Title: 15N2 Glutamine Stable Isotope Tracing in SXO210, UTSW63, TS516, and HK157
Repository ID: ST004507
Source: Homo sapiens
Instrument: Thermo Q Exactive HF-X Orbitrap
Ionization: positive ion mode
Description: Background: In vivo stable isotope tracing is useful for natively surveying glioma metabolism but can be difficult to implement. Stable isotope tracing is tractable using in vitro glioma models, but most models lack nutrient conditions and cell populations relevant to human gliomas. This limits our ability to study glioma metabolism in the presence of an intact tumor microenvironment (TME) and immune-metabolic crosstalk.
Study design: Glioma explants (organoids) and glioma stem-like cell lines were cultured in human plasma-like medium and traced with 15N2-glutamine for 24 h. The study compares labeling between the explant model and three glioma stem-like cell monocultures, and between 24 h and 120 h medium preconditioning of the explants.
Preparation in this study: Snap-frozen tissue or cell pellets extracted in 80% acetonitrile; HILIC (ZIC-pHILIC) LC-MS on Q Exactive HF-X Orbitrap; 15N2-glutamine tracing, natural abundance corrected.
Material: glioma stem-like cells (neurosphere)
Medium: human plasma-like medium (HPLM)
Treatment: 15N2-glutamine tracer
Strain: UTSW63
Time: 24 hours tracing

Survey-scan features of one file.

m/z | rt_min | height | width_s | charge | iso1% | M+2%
171.131 | 13.20 | 3.3e4 | 33 | - | - | -
293.097 | 13.20 | 2.8e4 | 8 | - | - | -
167.048 | 13.20 | 2.7e4 | 49 | - | - | -
189.073 | 13.22 | 1.5e5 | 242 | - | - | -
200.058 | 13.22 | 4.7e4 | 21 | - | - | -
299.060 | 13.22 | 4.6e4 | 48 | - | - | -
72.044 | 13.22 | 3.7e4 | 20 | - | - | -
311.133 | 13.22 | 3.6e4 | 40 | - | - | -
110.071 | 13.22 | 3.4e4 | 11 | - | - | -
169.133 | 13.22 | 3.4e4 | 13 | - | - | -
148.096 | 13.22 | 3.0e4 | 12 | - | - | -
112.112 | 13.22 | 3.0e4 | 35 | - | - | -
439.838 | 13.22 | 2.9e4 | 11 | - | - | -
388.225 | 13.22 | 2.2e4 | 11 | - | - | -
316.914 | 13.22 | 2.0e4 | 12 | - | - | -
315.066 | 13.22 | 2.0e4 | 8 | - | - | -
143.039 | 13.24 | 7.4e4 | 57 | - | - | -
494.848 | 13.24 | 3.2e4 | 15 | - | - | -
352.970 | 13.24 | 3.1e4 | 15 | - | - | -
455.813 | 13.24 | 2.6e4 | 13 | - | - | -
277.974 | 13.24 | 2.0e4 | 12 | - | - | -
100.039 | 13.26 | 4.8e4 | 14 | - | - | -
226.179 | 13.26 | 4.4e4 | 21 | - | - | -
89.086 | 13.26 | 2.4e4 | 120 | - | - | -
454.905 | 13.26 | 2.0e4 | 5 | - | - | -
105.042 | 13.28 | 3.3e4 | 29 | - | - | -
221.070 | 13.28 | 3.1e4 | 36 | - | - | -
198.000 | 13.30 | 1.7e5 | 79 | - | - | -
378.899 | 13.30 | 9.6e4 | 99 | - | - | -
256.982 | 13.30 | 7.4e4 | 109 | - | - | -
89.079 | 13.30 | 3.0e4 | 15 | - | - | -
147.076 | 13.30 | 2.4e4 | 15 | - | - | -
110.060 | 13.30 | 2.3e4 | 28 | - | - | -
722.741 | 13.30 | 1.9e4 | 11 | - | - | -
126.055 | 13.32 | 5.9e4 | 40 | - | - | -
208.934 | 13.32 | 3.4e4 | 49 | - | - | -
158.165 | 13.32 | 3.4e4 | 26 | - | - | -
224.908 | 13.32 | 2.3e4 | 25 | - | - | -
411.917 | 13.32 | 1.9e4 | 12 | - | - | -
466.138 | 13.32 | 1.9e4 | 14 | - | - | -
136.061 | 13.34 | 2.1e5 | 78 | - | - | -
376.935 | 13.34 | 6.0e4 | 148 | - | - | -
199.038 | 13.34 | 5.4e4 | 46 | - | - | -
434.866 | 13.34 | 3.8e4 | 23 | - | - | -
158.921 | 13.34 | 3.2e4 | 36 | - | - | -
123.079 | 13.34 | 2.6e4 | 14 | - | - | -
420.831 | 13.34 | 2.0e4 | 12 | - | - | -
391.909 | 13.36 | 1.4e5 | 147 | - | - | -
315.969 | 13.36 | 8.8e4 | 28 | - | - | -
146.081 | 13.36 | 5.4e4 | 12 | - | - | -
223.080 | 13.36 | 4.4e4 | 26 | - | - | -
297.081 | 13.36 | 4.4e4 | 25 | - | - | -
331.943 | 13.36 | 4.0e4 | 41 | - | - | -
109.101 | 13.36 | 3.8e4 | 91 | - | - | -
241.091 | 13.36 | 3.4e4 | 23 | - | - | -
422.863 | 13.36 | 3.2e4 | 26 | - | - | -
194.153 | 13.36 | 2.9e4 | 12 | - | - | -
393.907 | 13.36 | 2.5e4 | 33 | - | - | -
276.907 | 13.36 | 2.3e4 | 14 | - | - | -
128.081 | 13.36 | 2.2e4 | 16 | - | - | -
365.206 | 13.36 | 2.2e4 | 28 | - | - | -
573.826 | 13.36 | 2.2e4 | 12 | - | - | -
460.820 | 13.36 | 2.1e4 | 7 | - | - | -
338.907 | 13.38 | 3.9e4 | 32 | - | - | -
299.923 | 13.38 | 3.5e4 | 36 | - | - | -
94.045 | 13.38 | 2.9e4 | 33 | - | - | -
239.148 | 13.38 | 2.7e4 | 7 | - | - | -
85.051 | 13.38 | 2.4e4 | 25 | - | - | -
163.075 | 13.38 | 2.4e4 | 11 | - | - | -
443.888 | 13.38 | 2.2e4 | 11 | - | - | -
75.056 | 13.40 | 4.8e4 | 7 | - | - | -
98.060 | 13.40 | 4.4e4 | 18 | - | - | -
104.107 | 13.40 | 3.7e4 | 32 | - | - | -
168.945 | 13.40 | 3.6e4 | 32 | - | - | -
82.945 | 13.40 | 3.2e4 | 8 | - | - | -
247.003 | 13.40 | 2.5e4 | 34 | - | - | -
606.367 | 13.40 | 2.2e4 | 15 | - | - | -
139.987 | 13.40 | 1.9e4 | 12 | - | - | -
438.839 | 13.42 | 9.0e4 | 92 | - | - | -
346.981 | 13.42 | 7.1e4 | 76 | - | - | -
376.899 | 13.42 | 5.0e4 | 76 | - | - | -
454.876 | 13.42 | 4.7e4 | 57 | - | - | -
432.084 | 13.42 | 4.4e4 | 27 | - | - | -
206.066 | 13.42 | 3.9e4 | 21 | - | - | -
202.068 | 13.42 | 3.5e4 | 28 | - | - | -
650.394 | 13.42 | 3.2e4 | 11 | - | - | -
274.943 | 13.42 | 2.6e4 | 23 | - | - | -
177.123 | 13.42 | 2.3e4 | 9 | - | - | -
334.959 | 13.44 | 8.8e4 | 81 | - | - | -
224.837 | 13.44 | 8.6e4 | 13 | - | - | -
175.124 | 13.44 | 8.2e4 | 8 | - | - | -
470.787 | 13.44 | 5.2e4 | 36 | - | - | -
120.065 | 13.44 | 4.2e4 | 47 | - | - | -
207.158 | 13.44 | 4.0e4 | 64 | - | - | -
175.120 | 13.46 | 1.7e5 | 5 | - | - | -
158.092 | 13.46 | 1.2e5 | 19 | - | - | -
340.949 | 13.46 | 8.6e4 | 79 | - | - | -
448.114 | 13.46 | 8.1e4 | 73 | - | - | -
382.043 | 13.46 | 7.2e4 | 53 | - | - | -
175.106 | 13.46 | 4.1e4 | 16 | - | - | -
372.070 | 13.46 | 2.7e4 | 19 | - | - | -
252.048 | 13.46 | 2.7e4 | 5 | - | - | -
275.923 | 13.46 | 2.3e4 | 15 | - | - | -
372.865 | 13.46 | 2.0e4 | 6 | - | - | -
239.094 | 13.48 | 2.2e5 | 247 | - | - | -
112.086 | 13.48 | 1.4e5 | 310 | - | - | -
130.097 | 13.48 | 1.2e5 | 16 | - | - | -
90.074 | 13.48 | 6.7e4 | 34 | - | - | -
197.100 | 13.48 | 4.2e4 | 20 | - | - | -
142.034 | 13.48 | 4.2e4 | 14 | - | - | -
478.874 | 13.48 | 2.4e4 | 12 | - | - | -
172.096 | 13.48 | 2.1e4 | 11 | - | - | -
461.899 | 13.49 | 4.9e4 | 19 | - | - | -
368.999 | 13.49 | 4.4e4 | 44 | - | - | -
345.086 | 13.49 | 4.4e4 | 26 | - | - | -
449.113 | 13.49 | 4.3e4 | 7 | - | - | -
542.813 | 13.49 | 3.4e4 | 23 | - | - | -
294.917 | 13.49 | 2.8e4 | 55 | - | - | -
177.086 | 13.49 | 2.5e4 | 20 | - | - | -
297.098 | 13.49 | 2.4e4 | 6 | - | - | -
456.811 | 13.49 | 2.0e4 | 19 | - | - | -
373.954 | 13.49 | 1.9e4 | 9 | - | - | -
299.942 | 13.51 | 3.5e4 | 85 | - | - | -
300.859 | 13.51 | 2.8e4 | 143 | - | - | -
94.065 | 13.51 | 2.6e4 | 11 | - | - | -
371.117 | 13.51 | 2.5e4 | 18 | - | - | -
175.115 | 13.53 | 8.5e4 | 11 | - | - | -
176.115 | 13.53 | 7.8e4 | 21 | - | - | -
122.056 | 13.53 | 5.6e4 | 20 | - | - | -
179.990 | 13.53 | 4.5e4 | 79 | - | - | -
263.081 | 13.53 | 2.5e4 | 6 | - | - | -
479.889 | 13.53 | 2.5e4 | 14 | - | - | -
152.070 | 13.53 | 2.3e4 | 6 | - | - | -
293.933 | 13.55 | 7.6e4 | 44 | - | - | -
139.111 | 13.55 | 5.4e4 | 41 | - | - | -
341.017 | 13.55 | 5.0e4 | 36 | - | - | -
159.076 | 13.55 | 4.6e4 | 23 | - | - | -
300.939 | 13.55 | 2.7e4 | 28 | - | - | -
584.353 | 13.55 | 2.5e4 | 15 | - | - | -
77.626 | 13.55 | 2.4e4 | 12 | - | - | -
167.110 | 13.55 | 2.0e4 | 7 | - | - | -
257.932 | 13.57 | 1.0e5 | 11 | - | - | -
175.122 | 13.57 | 8.4e4 | 25 | - | - | -
392.873 | 13.57 | 5.8e4 | 63 | - | - | -
376.837 | 13.57 | 5.3e4 | 54 | - | - | -
383.216 | 13.57 | 3.8e4 | 116 | - | - | -
692.770 | 13.57 | 2.4e4 | 8 | - | - | -
215.027 | 13.57 | 2.4e4 | 13 | - | - | -
101.059 | 13.57 | 2.2e4 | 16 | - | - | -
234.917 | 13.57 | 2.2e4 | 14 | - | - | -
511.855 | 13.57 | 2.0e4 | 11 | - | - | -
310.200 | 13.59 | 5.4e4 | 26 | - | - | -
352.970 | 13.59 | 4.6e4 | 26 | - | - | -
75.056 | 13.59 | 4.3e4 | 11 | - | - | -
486.825 | 13.59 | 3.0e4 | 13 | - | - | -
175.126 | 13.59 | 2.9e4 | 11 | - | - | -
371.100 | 13.61 | 2.4e5 | 231 | - | - | -
188.091 | 13.61 | 7.6e4 | 6 | - | - | -
376.970 | 13.61 | 5.9e4 | 44 | - | - | -
72.081 | 13.61 | 4.6e4 | 28 | - | - | -
160.096 | 13.61 | 3.8e4 | 44 | - | - | -
536.816 | 13.61 | 3.5e4 | 12 | - | - | -
395.943 | 13.61 | 3.4e4 | 16 | - | - | -
316.954 | 13.61 | 3.3e4 | 25 | - | - | -
337.940 | 13.61 | 3.2e4 | 67 | - | - | -
175.132 | 13.61 | 2.9e4 | 9 | - | - | -
239.138 | 13.61 | 2.3e4 | 18 | - | - | -
224.838 | 13.63 | 8.3e4 | 18 | - | - | -
368.894 | 13.63 | 8.1e4 | 67 | - | - | -
100.075 | 13.63 | 6.1e4 | 57 | - | - | -
469.852 | 13.63 | 5.1e4 | 71 | - | - | -
72.044 | 13.63 | 4.3e4 | 18 | - | - | -
166.086 | 13.63 | 4.1e4 | 64 | - | - | -
477.871 | 13.63 | 4.0e4 | 22 | - | - | -
510.822 | 13.63 | 3.6e4 | 14 | - | - | -
786.781 | 13.63 | 3.4e4 | 29 | - | - | -
676.798 | 13.63 | 2.4e4 | 18 | - | - | -
175.110 | 13.63 | 2.1e4 | 8 | - | - | -
83.049 | 13.63 | 2.1e4 | 8 | - | - | -
222.083 | 13.65 | 6.6e4 | 16 | - | - | -
88.112 | 13.65 | 6.0e4 | 131 | - | - | -
185.049 | 13.65 | 5.8e4 | 72 | - | - | -
419.314 | 13.65 | 4.1e4 | 35 | - | - | -
105.042 | 13.65 | 3.5e4 | 29 | - | - | -
476.795 | 13.65 | 3.3e4 | 32 | - | - | -
454.867 | 13.65 | 2.6e4 | 12 | - | - | -
158.922 | 13.65 | 2.3e4 | 8 | - | - | -
371.995 | 13.65 | 2.3e4 | 16 | - | - | -
180.903 | 13.65 | 2.1e4 | 8 | - | - | -
454.813 | 13.67 | 1.2e5 | 81 | - | - | -
293.987 | 13.67 | 8.5e4 | 108 | - | - | -
470.850 | 13.67 | 6.2e4 | 19 | - | - | -
418.891 | 13.67 | 4.2e4 | 43 | - | - | -
318.933 | 13.67 | 3.9e4 | 16 | - | - | -
194.153 | 13.67 | 3.8e4 | 23 | - | - | -
97.076 | 13.67 | 3.8e4 | 67 | - | - | -
195.122 | 13.67 | 3.7e4 | 63 | - | - | -
178.035 | 13.67 | 2.6e4 | 23 | - | - | -
268.132 | 13.67 | 2.5e4 | 7 | - | - | -
468.853 | 13.69 | 2.6e5 | 173 | - | - | -
